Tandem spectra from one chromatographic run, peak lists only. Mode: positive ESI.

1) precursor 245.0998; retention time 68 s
Vs [over 50%]: [181.097,245.099]
M [5 to 20%]: [153.052,227.084]
W [up to 5%]: [115.037,204.194,227.053]

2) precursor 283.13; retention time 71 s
Vs [over 50%]: [209.092]
S [20 to 50%]: [204.195,239.081,273.818]
M [5 to 20%]: [161.212,199.027,204.110,211.086,245.071,251.894,253.154,264.086,264.104,264.123,265.117]
W [up to 5%]: [77.096,87.920,156.141,164.087,223.087,234.972,255.045,265.099]

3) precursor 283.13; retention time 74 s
Vs [over 50%]: [209.092,273.818]
S [20 to 50%]: [204.193,239.081]
M [5 to 20%]: [67.936,79.045,87.064,88.972,104.898,117.995,131.877,133.086,147.060,154.066,199.034,204.108,205.141,219.842,243.954,245.072,247.086,264.103,264.129,265.097,265.725,265.798,281.034]

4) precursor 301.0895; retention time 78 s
Vs [over 50%]: [209.060,283.175]
S [20 to 50%]: [171.063,204.197,213.073,227.053,273.818,283.108,283.127]
M [5 to 20%]: [93.909,144.886,171.113,199.028,204.112,209.093,209.126,241.069,245.079,251.896,264.122,268.080,269.150,282.097,282.132,283.078,284.078,284.178,297.277]
W [up to 5%]: [187.843]

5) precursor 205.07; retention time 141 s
Vs [over 50%]: [187.060]
S [20 to 50%]: [127.039]
M [5 to 20%]: [85.028,97.028,109.028,145.050]
W [up to 5%]: [169.049]

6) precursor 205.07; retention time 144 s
Vs [over 50%]: [187.060]
S [20 to 50%]: [127.039]
M [5 to 20%]: [85.028,97.028,109.028,145.050]

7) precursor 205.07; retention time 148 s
Vs [over 50%]: [187.060]
M [5 to 20%]: [97.028,109.028,127.039,145.050]
W [up to 5%]: [69.034,81.034,85.028,99.044]

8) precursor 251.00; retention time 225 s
Vs [over 50%]: [98.984,174.992]
M [5 to 20%]: [204.193]
W [up to 5%]: [138.140,199.022,204.109,216.018]

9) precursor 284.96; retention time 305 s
Vs [over 50%]: [222.968]
S [20 to 50%]: [186.991]
M [5 to 20%]: [124.999,160.976]
W [up to 5%]: [98.984,183.022,204.193,248.984,273.817]

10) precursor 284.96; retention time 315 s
Vs [over 50%]: [222.967]
S [20 to 50%]: [186.991]
M [5 to 20%]: [124.999,160.975,183.021]
W [up to 5%]: [98.984,204.192,211.016,248.983]

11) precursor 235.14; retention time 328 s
Vs [over 50%]: [190.122]
S [20 to 50%]: [136.075,204.195]
M [5 to 20%]: [78.945,204.110]
W [up to 5%]: [57.051,109.990,114.137,118.076,125.045,163.953,186.014,199.097,208.007,209.772]

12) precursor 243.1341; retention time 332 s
Vs [over 50%]: [197.127]
S [20 to 50%]: [225.122]
M [5 to 20%]: [129.065,204.198,215.116,224.146,225.158,226.085]
W [up to 5%]: [86.096,113.963,132.101,185.983,187.131,196.879,198.090,199.048,201.007,214.161,219.018,224.090,224.127,225.147]

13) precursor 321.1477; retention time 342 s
Vs [over 50%]: [191.084]
S [20 to 50%]: [303.135]
M [5 to 20%]: [204.194,273.817]
W [up to 5%]: [204.109,248.091,264.101,265.830,284.077,302.100]

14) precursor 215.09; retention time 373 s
Vs [over 50%]: [81.034,109.029]
S [20 to 50%]: [69.034,97.029,127.040]
M [5 to 20%]: [71.050,86.097,99.045,155.071,187.117,204.202]
W [up to 5%]: [57.076,62.909,80.941,87.100,168.103,169.107,186.114,197.082,204.117]

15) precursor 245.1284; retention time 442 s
Vs [over 50%]: [120.081,217.133]
M [5 to 20%]: [200.107]
W [up to 5%]: [70.065,121.084,131.049,218.137,228.102]

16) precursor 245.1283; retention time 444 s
Vs [over 50%]: [120.081,217.133]
W [up to 5%]: [70.065,131.049,200.107,228.101]

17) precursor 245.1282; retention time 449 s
Vs [over 50%]: [120.081,217.133]
W [up to 5%]: [70.065,131.049,200.107,228.102]

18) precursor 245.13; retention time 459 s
Vs [over 50%]: [217.133]
S [20 to 50%]: [120.081]
M [5 to 20%]: [204.198]
W [up to 5%]: [70.065,131.049,200.106,204.115,228.101]

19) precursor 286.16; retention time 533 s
Vs [over 50%]: [222.969,258.112]
S [20 to 50%]: [186.992]
M [5 to 20%]: [125.000,130.065,160.977,224.966,226.086,254.081]
W [up to 5%]: [98.984,132.081,188.989,204.203,223.972,248.985,267.113]

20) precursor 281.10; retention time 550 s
Vs [over 50%]: [263.091]
S [20 to 50%]: [127.039]
M [5 to 20%]: [91.054,97.028,99.044,119.049,137.060,145.050,204.204,273.818]
W [up to 5%]: [85.028,109.028,199.076,209.081,245.081]

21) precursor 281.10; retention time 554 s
Vs [over 50%]: [263.091]
S [20 to 50%]: [127.039]
M [5 to 20%]: [91.054,97.028,99.044,137.060,145.050,204.206,273.818]
W [up to 5%]: [85.029,109.028,119.049,199.075,209.080,245.080]

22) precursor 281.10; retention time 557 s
Vs [over 50%]: [263.091]
S [20 to 50%]: [127.039]
M [5 to 20%]: [91.054,97.028,99.044,109.028,137.060,145.050]
W [up to 5%]: [69.034,85.028,119.049,204.208,209.081,245.081,273.818]

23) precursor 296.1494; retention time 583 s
Vs [over 50%]: [194.117,268.154,278.138]
M [5 to 20%]: [148.112,176.107,204.102,222.112]
W [up to 5%]: [204.205,206.118,212.092,273.818]

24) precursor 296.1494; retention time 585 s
Vs [over 50%]: [194.117,268.154,278.138]
M [5 to 20%]: [148.112,176.107,204.102,222.112]
W [up to 5%]: [204.206,212.092,273.819]

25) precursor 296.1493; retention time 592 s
Vs [over 50%]: [268.154,278.138]
S [20 to 50%]: [194.117]
M [5 to 20%]: [148.112,176.107,204.102,222.112]
W [up to 5%]: [206.117,212.092,273.818]

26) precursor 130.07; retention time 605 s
Vs [over 50%]: [57.066,108.136,117.098]

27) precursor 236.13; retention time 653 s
Vs [over 50%]: [166.086]
S [20 to 50%]: [120.081,190.122,218.117]
M [5 to 20%]: [179.106]
W [up to 5%]: [204.205]

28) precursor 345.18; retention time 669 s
Vs [over 50%]: [261.126]
S [20 to 50%]: [243.116]
M [5 to 20%]: [159.059,184.097,204.206,273.818]
W [up to 5%]: [114.037,175.053,315.173,327.173]

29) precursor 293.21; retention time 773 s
Vs [over 50%]: [273.818,275.200]
S [20 to 50%]: [204.206]
M [5 to 20%]: [108.873,122.961,142.837,154.808,199.044,204.121,214.059,229.792,233.253,258.309,264.106,284.077]
W [up to 5%]: [265.715,268.058]

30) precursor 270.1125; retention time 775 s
Vs [over 50%]: [242.117]
S [20 to 50%]: [238.086]
M [5 to 20%]: [210.091]

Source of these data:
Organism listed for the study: Bacteria
MS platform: LTQ Orbitrap
Method: LTQ Orbitrap positive mode
Medium: ISP-2 broth with sea salt
Material: fermentation extract (cells and resin, ethyl acetate)
Strain: isolate KP133
Study: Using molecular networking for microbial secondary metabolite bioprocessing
